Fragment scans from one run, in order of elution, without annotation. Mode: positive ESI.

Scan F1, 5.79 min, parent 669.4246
strong (>30%): 669.4188
medium (5-30%): 135.0007 138.9138 186.0803 215.0897 216.0979 220.9289 231.1172 242.0427 245.9101 254.9940 259.1170 262.1022 271.1559 288.1325 323.0228 353.1868 359.1895 401.2440 405.1767 407.1820 419.2186 513.7443 531.6360 580.7280 610.9894 622.3574 667.8380

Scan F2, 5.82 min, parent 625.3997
strong (>30%): 74.9196 156.0713 171.0663 185.0708 186.0794 216.0832 216.1037 242.9880 245.0867 292.0852 300.1683 315.9078 340.3666 371.1726 375.1958 383.1603 391.2007 391.2361 395.2106 404.8602 407.1721 477.7780 490.3854 533.0550 534.1538 535.3551 563.2960 587.7421

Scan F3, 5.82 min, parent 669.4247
strong (>30%): 111.0370 155.0733 173.0945 178.9620 225.0334 230.1046 232.0993 264.9582 266.1225 284.2400 288.9303 307.0768 335.2634 339.1303 342.0542 359.2234 371.1701 374.3481 381.1876 383.0902 408.1848 421.8430 423.1685 438.3659 488.2984 490.8086 507.8782 550.0347

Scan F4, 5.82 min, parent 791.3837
strong (>30%): 407.1812 408.1880
medium (5-30%): 189.0178 217.0440 220.9378 243.2393 321.7397 335.2889 350.8416 353.2054 376.3224 385.9902 386.7727 401.7584 406.9173 407.8332 409.1863 410.2041 440.9492 455.1637 479.2583 501.4752 537.3896 544.6935 700.9899 707.4061
weak (<5%): 409.9586 499.8719

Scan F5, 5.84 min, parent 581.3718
strong (>30%): 111.8860 113.0236 123.1148 155.0610 170.0836 171.0607 172.0670 174.0622 188.0613 200.0908 216.0950 243.1161 244.1184 259.1154 267.1106 287.1435 316.1733 331.1766 347.1676 348.1849 375.2053 377.1068 410.9948 479.1278 509.2766 546.0324 563.3010
medium (5-30%): 168.0517

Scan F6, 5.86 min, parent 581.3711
strong (>30%): 581.3646
medium (5-30%): 105.0320 111.0413 156.0838 158.9615 178.1323 186.0904 216.0980 221.0918 250.8790 271.0089 301.8605 308.1417 327.9351 337.9147 344.2260 345.1277 359.3518 367.4067 375.2038 379.7242 386.2838 394.2144 420.2260 427.2649 457.0301 461.1625 469.2504

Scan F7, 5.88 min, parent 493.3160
strong (>30%): 493.3131
medium (5-30%): 111.0371 128.9893 129.0436 155.0635 164.8036 172.0748 173.9178 187.2325 188.0559 194.9359 199.8631 201.1088 222.9126 243.1154 252.2997 277.0084 325.0652 331.2197 417.5048 418.1680 419.3044 421.2262 430.1950 435.0885 435.4165 467.2261 491.2235

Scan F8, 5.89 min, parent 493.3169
strong (>30%): 493.3104
medium (5-30%): 98.0357 105.0729 141.0476 142.9331 150.0878 171.0635 177.9175 193.0345 195.0418 219.9925 224.9174 250.1674 269.2983 273.7917 296.7579 347.3837 366.1417 376.8794 381.1768 395.1679 419.1949 420.1776 422.2078 449.1126 458.0824 478.0880 491.1934

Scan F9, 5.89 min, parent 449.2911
strong (>30%): 111.0456 140.9223 171.0714 181.0479 211.1963 247.1043 261.0370 294.1714 303.8735 310.0773 319.0222 334.8561 338.3032 339.8388 341.2235 350.8237 351.2898 365.1484 371.0866 378.8914 383.1417 386.2922 399.0748 403.1927 405.1534 419.1881 447.2981 447.3302

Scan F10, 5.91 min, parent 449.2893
strong (>30%): 405.1657 447.2986 449.2913
medium (5-30%): 60.0548 71.0266 132.9277 181.0722 195.9965 215.0873 240.1025 245.9295 249.0419 264.1366 283.0341 285.0132 291.1446 303.0762 305.1797 312.0327 325.3530 337.1586 346.0238 350.0973 351.1073 383.1631 387.1692 395.3502 408.9525

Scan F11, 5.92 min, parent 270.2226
strong (>30%): 171.1038 172.1048
medium (5-30%): 95.0845 108.0791 111.0541 129.0600 140.9815 144.0896 154.0592 158.0898 158.9619 159.8993 163.0176 170.9517 170.9934 173.1709 179.9490 184.1032 185.1179 196.1088 199.1298 211.1270 212.1521 213.0546 226.1191 238.1297 251.1508 265.1306

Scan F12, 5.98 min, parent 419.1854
strong (>30%): 131.0526 146.9781 151.0746 154.0938 203.0332 214.1659 300.0933 419.1814
medium (5-30%): 148.9562 163.0761 173.0950 178.9812 189.0211 221.1959 222.0967 235.9968 240.9298 243.0569 287.1374 289.1037 312.8842 321.1483 337.1841 342.0037 367.1443 374.3030 387.3181 408.8520

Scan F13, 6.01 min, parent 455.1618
strong (>30%): 143.9940 145.1020 165.0621 189.9279 202.8800 218.8811 225.7960 261.1110 277.1083 277.2044 279.1664 285.2148 296.2816 303.8112 313.1940 364.2287 371.1673 378.1597 382.8225 388.0116 413.1735 434.1848
medium (5-30%): 209.1391 213.9416 263.1283 389.7426 397.7481

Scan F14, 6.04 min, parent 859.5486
strong (>30%): 633.0746 859.5389
medium (5-30%): 107.9651 133.9852 287.1370 340.7859 357.1483 455.8441 526.1074 548.7106 575.7845 576.5298 595.0422 605.0712 611.9056 611.9696 622.0802 634.0516 647.7368 650.0741 659.6701 701.0742 724.3149 727.3823 741.7693 754.4427 774.4216 794.2960

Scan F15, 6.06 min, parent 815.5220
strong (>30%): 815.5123
medium (5-30%): 173.0554 175.7840 377.1844 409.1210 461.7914 470.7783 488.0352 495.2375 504.2834 505.3119 513.0864 523.2715 535.2223 537.2964 537.3839 538.3979 558.7474 573.6230 577.0604 602.0444 603.6913 616.0681 637.3384 707.6718 718.4985 729.4034 773.8866

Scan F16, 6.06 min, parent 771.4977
strong (>30%): 88.0836 211.0978 240.9078 241.8974 243.1279 280.1413 330.7962 338.8705 342.8871 347.1535 365.1823 371.1553 419.2435 435.2134 450.2097 461.1928 465.2281 486.7521 498.2985 523.2852 532.8903 534.2925 539.2729 588.2835 608.0319 631.3380 646.3747 706.3911

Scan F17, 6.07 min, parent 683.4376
strong (>30%): 681.4557 683.4315
medium (5-30%): 128.9532 155.0661 171.0608 173.0659 185.9819 199.0902 202.0811 243.1217 243.9231 255.0261 259.1365 340.8226 361.1541 373.1711 376.8250 426.7182 436.2396 448.0668 471.4047 489.4433 493.3392 511.3071 514.8688 518.4565 679.4620 680.4480

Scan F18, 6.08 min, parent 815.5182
strong (>30%): 101.0579 133.0835 226.9419 257.1345 282.9029 305.1130 318.8333 331.1980 371.1436 414.8129 418.2820 454.8159 497.2902 508.0580 536.9686 537.3684 537.4218 537.9976 538.4031 546.1861 618.3225 689.1877 697.6465 700.5520 721.9113 728.4127 728.4718 735.4878

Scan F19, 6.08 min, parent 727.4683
strong (>30%): 111.0392 155.0808 183.0915 185.0731 186.0931 227.1254 243.1123 273.0409 288.1461 293.9799 306.1291 350.8456 371.1666 375.2231 391.1971 397.2037 413.2213 487.1120 527.0890 530.7693 625.1962 626.5805 635.2846 641.3569 643.3417 661.6751 685.4047 685.4412

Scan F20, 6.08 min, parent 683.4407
strong (>30%): 155.0660 181.0450 199.0896 279.8980 297.0147 297.1210 344.9429 357.1499 359.1897 369.8295 386.8513 391.1971 406.2514 419.2270 435.2048 467.2778 468.7892 474.7031 494.2766 511.6849 527.6832 563.7312 564.8423 568.8750 573.1174 597.2870 646.3491 680.4749

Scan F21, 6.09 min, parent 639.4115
strong (>30%): 639.4042
medium (5-30%): 111.0392 130.0018 139.0687 167.0907 169.0802 178.9515 193.0453 288.0414 292.2284 320.8944 341.1862 345.1462 376.8210 380.1122 403.9799 408.1793 419.1862 468.1043 471.7286 486.9539 495.1620 496.0748 512.4506 513.2665 547.2519 554.3943 557.3272

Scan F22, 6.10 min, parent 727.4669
strong (>30%): 101.9461 131.9972 142.0559 159.0442 169.0851 182.1229 185.0788 201.0634 201.0972 214.1069 216.0948 218.0736 246.1100 271.1511 272.1861 287.1337 421.1276 456.1661 503.6523 506.2509 524.0766 611.5055 640.8140 641.3495 642.3494 663.4673 667.0043 680.7531

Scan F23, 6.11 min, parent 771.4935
strong (>30%): 771.4868
medium (5-30%): 129.9880 158.9162 165.9706 246.0098 261.1037 310.9111 313.0063 329.8839 351.0762 357.1442 371.1552 391.1532 412.8566 432.2404 492.7725 496.2248 507.2859 516.9518 573.7314 577.4083 625.3894 646.7074 677.0295 683.4458 736.4755 756.9963 767.3707

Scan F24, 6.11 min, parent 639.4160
strong (>30%): 107.9690 147.1104 155.0686 172.0720 187.0308 192.9621 199.0842 261.9084 273.1293 301.1422 303.1286 305.8083 315.1969 316.8351 347.1565 351.2478 360.2084 361.1940 362.1943 375.2054 409.0195 457.9831 511.7337 518.3965 553.3051 580.3630 609.8332 637.3974

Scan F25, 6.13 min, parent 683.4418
strong (>30%): 683.4316
medium (5-30%): 199.0904 214.1213 271.1492
weak (<5%): 129.0410 174.9532 183.0970 216.1093 222.9895 243.1165 243.1372 259.1214 278.8627 301.1721 329.1502 332.1978 335.1026 365.1305 375.2531 385.1533 405.1422 456.8377 491.0637 544.0101 545.5710 557.3024 570.6649 597.3287

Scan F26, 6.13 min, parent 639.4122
strong (>30%): 48.9876 140.1479 155.0631 156.0735 186.0803 230.1042 257.8493 291.1128 297.0723 302.8151 303.1360 319.1490 361.1860 362.1885 363.0886 375.1906 416.9917 420.2501 420.8537 449.0435 471.0880 498.6882 510.5094 536.9628 553.2988 555.3026 578.7717 636.4175

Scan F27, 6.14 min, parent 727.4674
strong (>30%): 109.1032 142.0535 158.9662 215.0806 242.9101 243.1117 266.8174 301.1374 305.9438 322.8613 334.9350 375.1375 388.1434 405.1400 415.8017 438.8696 449.2080 454.1869 468.9821 471.3040 481.8057 509.8889 531.6857 601.3250 601.7888 616.8817 655.4371 690.0225

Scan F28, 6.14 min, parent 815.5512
strong (>30%): 537.3900 538.3897 539.3880
medium (5-30%): 158.9612 226.9540 301.1297 324.8671 351.3520 360.8770 365.9386 371.1351 392.9579 417.1584 435.8518 442.7141 450.8083 455.4944 496.8542 512.0035 530.7957 536.9674 537.4809 537.6779 539.4562 540.3752 645.6495 771.6270 812.0278

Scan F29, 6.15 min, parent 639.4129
strong (>30%): 639.4037
medium (5-30%): 301.1367 375.2040 553.2938
weak (<5%): 72.9175 100.8858 111.0393 171.0717 187.1071 200.0966 215.0853 227.1162 228.1342 242.0828 287.1407 322.1754 348.1883 359.2106 361.1805 385.3529 397.1636 399.7700 421.6998 422.7713 498.2355 544.6005 554.2949 580.1235

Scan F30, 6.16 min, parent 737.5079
strong (>30%): 229.0972 278.9195 301.1276 307.1848 328.3458 361.1951 385.2826 392.9267 406.1667 406.7566 423.8279 431.3844 434.8017 441.1748 447.2659 464.2661 476.7603 476.7908 493.7496 513.0630 532.7240 533.2708 577.3750 595.9396 599.2580 653.9100 726.7394 735.4606

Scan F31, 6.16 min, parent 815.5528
strong (>30%): 537.3882 538.3939 539.3979
medium (5-30%): 107.9277 139.1390 204.9343 222.0455 237.0950 260.9077 267.9960 276.1409 282.1933 301.1343 333.8580 389.8279 400.1640 409.9058 436.0144 442.7774 470.9546 479.4543 489.0242 535.8018 540.3818 564.0756 565.0735 585.7941 608.0407

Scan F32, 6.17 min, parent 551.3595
strong (>30%): 551.3529
medium (5-30%): 100.9998 111.0454 115.9610 123.9487 142.9851 156.0768 185.0681 188.0679 199.0921 200.1023 211.0657 241.0775 250.9546 262.8920 266.1875 287.1352 297.0590 317.9310 354.9770 358.7972 380.4535 450.8723 465.2469 467.2603 470.9245 496.7218 539.1150

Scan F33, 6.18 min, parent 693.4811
strong (>30%): 693.4779
medium (5-30%): 256.9141 273.1723 275.0836 288.1966 301.1415 355.8325 361.0402 413.4962 417.3460 419.1798 425.8793 435.2211 439.8674 478.1348 487.7752 492.8789 511.2839 525.2715 533.2526 538.7084 587.2886 603.1722 614.5170 638.2977 665.2993 679.6531 690.5360

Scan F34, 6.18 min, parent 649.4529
strong (>30%): 649.4485
medium (5-30%): 419.1778 419.8015 451.7349 498.7645 564.3594 597.3692
weak (<5%): 235.0492 261.0364 261.1843 270.0626 276.1443 291.1472 317.3670 333.9309 346.6933 365.1476 415.9038 445.8571 481.2299 534.3010 537.3880 556.3592 580.7711 602.5222 613.1263 614.0385 644.2704

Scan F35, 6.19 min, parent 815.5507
strong (>30%): 537.3893
medium (5-30%): 237.0798 278.8897 301.1484 304.8784 305.8886 310.1818 335.8796 359.9631 369.2247 371.1510 415.2546 432.9942 434.7022 446.7947 458.2646 460.7264 462.0560 492.7419 498.4401 502.0682 537.3326 538.3942 539.4023 632.1375 640.0388 659.9810 761.5709

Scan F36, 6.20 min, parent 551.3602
strong (>30%): 551.3534
medium (5-30%): 111.0396 127.0345 142.0577 156.0735 171.0594 188.0639 199.0919 215.0851 287.1438 303.1397 465.2428 467.2443
weak (<5%): 117.9617 155.0687 185.0761 196.9590 225.8587 227.1348 319.1680 324.8684 331.1653 418.3642 425.2122 438.6629 466.2504 474.9164 548.7298

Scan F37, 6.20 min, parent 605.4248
strong (>30%): 605.4197
medium (5-30%): 155.0613 259.9352 339.2374 374.1450 396.2490 419.1829 437.2383 437.2716 502.4620
weak (<5%): 208.2419 260.8827 293.1210 311.2351 312.1346 313.1411 364.3046 383.1496 410.7294 422.7889 434.4543 439.2300 465.3359 487.1655 493.2469 498.2546 567.4385 577.9650

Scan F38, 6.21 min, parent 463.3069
strong (>30%): 463.3048
medium (5-30%): 49.9425 67.9145 125.9737 127.0394 186.0820 199.0922 206.0419 237.1600 240.9730 242.8366 248.8659 283.1981 284.0495 285.1844 290.8728 319.8796 323.0199 336.1687 337.1627 338.1605 378.2177 379.1240 401.1691 419.2114 420.3532 427.1258 460.8044

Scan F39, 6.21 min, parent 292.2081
strong (>30%): 141.0690
medium (5-30%): 82.0055 106.0668 115.0526 123.9668 130.8840 139.9200 142.0801 156.9731 158.1198 180.0611 180.1039 185.8709 222.0402 225.0160

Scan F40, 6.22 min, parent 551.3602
strong (>30%): 551.3521
medium (5-30%): 119.0849 125.0550 133.0905 139.0665 156.0790 199.0896 217.0678 222.9129 225.0308 256.0698 287.1607 301.1405 322.9446 346.0013 383.1610 416.1400 436.1234 448.3325 454.9692 458.2441 465.2712 474.3828 475.3152 507.4127 511.3298 516.3333 549.7743

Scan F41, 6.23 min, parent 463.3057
strong (>30%): 463.3008
medium (5-30%): 98.0337 111.0435 141.0475 146.0865 152.0571 171.0583 177.1086 186.0856 188.0670 190.8615 207.0343 239.8680 256.1909 293.9324 296.0656 297.1728 303.8907 348.1668 356.9453 377.0764 377.2851 378.1787 390.2178 391.2078 405.2495 419.1541 425.2272

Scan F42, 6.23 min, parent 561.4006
strong (>30%): 561.3956
medium (5-30%): 102.0690 165.0952 177.0291 183.9842 239.0733 241.1953 279.1695 296.2060 301.8678 310.0807 328.0761 344.1304 350.9764 370.7223 373.1598 374.8342 384.6859 393.2196 393.8553 394.2188 417.8795 423.8000 430.2245 467.0288 474.0880 539.6060 559.4913

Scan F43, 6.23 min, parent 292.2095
strong (>30%): 141.0684
medium (5-30%): 86.9943 95.9695 108.0768 115.0109 115.0536 119.8638 123.0576 141.0948 142.0713 143.0925 153.0059 159.9243 179.0848 185.0873 202.0387 238.2093 242.0616 248.1347 254.0704 266.0451 276.0290 286.0521

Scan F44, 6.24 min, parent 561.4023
strong (>30%): 561.3953
medium (5-30%): 393.2230
weak (<5%): 112.0461 119.0826 128.9531 159.0770 219.1722 220.1664 241.9963 314.1310 320.1282 331.1653 339.1964 354.8609 358.1530 359.2650 393.1914 402.2175 405.2970 419.8710 440.2851 486.9801 501.1100 517.8534 520.2840 550.7354 556.0731 559.4011

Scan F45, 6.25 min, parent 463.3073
strong (>30%): 463.3015
medium (5-30%): 69.9586 111.0424 128.1002 142.0585 159.0845 184.8814 189.0726 216.9792 235.9840 263.1180 271.0088 272.2356 273.1362 275.1068 289.1436 301.0518 313.0349 313.2180 314.1733 325.9413 340.2236 377.1992 379.8328 383.1566 386.3893 456.8513 461.3121

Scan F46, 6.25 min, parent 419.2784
strong (>30%): 419.2728
medium (5-30%): 155.0659 156.1360 159.9719 177.9411 178.0075 180.9887 185.9411 194.8497 196.8720 200.1362 201.0213 224.0909 248.7367 272.9192 291.1982 293.1244 295.1959 301.1520 304.2201 305.3007 369.9519 375.1690 388.2500 390.1859 398.1761 412.2871 417.2283

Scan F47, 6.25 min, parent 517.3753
strong (>30%): 517.3690
medium (5-30%): 93.1149 114.9745 269.1803 349.1921 357.0953 366.0307 392.2290 394.8706 397.0013 445.0339 450.1332 513.4647 513.5369 513.7083
weak (<5%): 116.0248 152.9836 197.1095 204.2256 220.9112 250.1733 318.1158 412.9340 427.9069 444.1064 458.2009 476.7781 513.1310

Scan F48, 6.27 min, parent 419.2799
strong (>30%): 84.0949 112.0545 124.1195 127.0279 157.0576 163.0706 167.0366 169.0077 175.8894 217.0441 255.2198 282.0799 284.1362 289.8819 291.1541 307.0421 310.8413 317.8460 359.0312 367.1016 403.1362 413.3102
medium (5-30%): 293.2908 310.1539

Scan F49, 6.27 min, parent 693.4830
strong (>30%): 693.4745
medium (5-30%): 176.0636 200.7759 250.1734 268.7135 322.8727 365.1699 376.3419 378.8521 384.2210 418.9865 419.1821 469.2806 472.9613 477.2346 501.1948 503.2198 506.3143 511.8199 547.7361 561.1113 613.0676 617.3577 631.0225 648.4506 663.9399 684.7377 691.4468

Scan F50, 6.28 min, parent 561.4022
strong (>30%): 133.0904 207.1716 273.9856 277.1144 277.1774 293.9525 325.8731 331.2015 338.8923 345.0167 359.1368 435.4165 465.0989 533.2299 561.3981
medium (5-30%): 220.9383 261.1813 300.6928 301.9228 334.2148 339.8163 361.2257 385.1580 422.2808 445.7523 465.5497 531.1178 559.4106

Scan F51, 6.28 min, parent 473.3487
strong (>30%): 157.0252 162.0632 172.1845 176.9283 200.1193 213.9703 236.0758 240.9725 275.1498 277.0515 295.7468 302.1269 307.0944 323.8605 340.8738 347.4054 363.3321 371.2470 394.8232 407.7772 415.1129 423.7955 426.2246 429.4853 433.3465 440.2727 451.1262 455.0918

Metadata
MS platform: maXis
Study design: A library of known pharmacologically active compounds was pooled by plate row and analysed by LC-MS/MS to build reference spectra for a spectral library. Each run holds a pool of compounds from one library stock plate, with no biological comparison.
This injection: dose: 10 µM; run type: standard; extract: methanol
Project: NIH Pharmacologically Active Library
MassIVE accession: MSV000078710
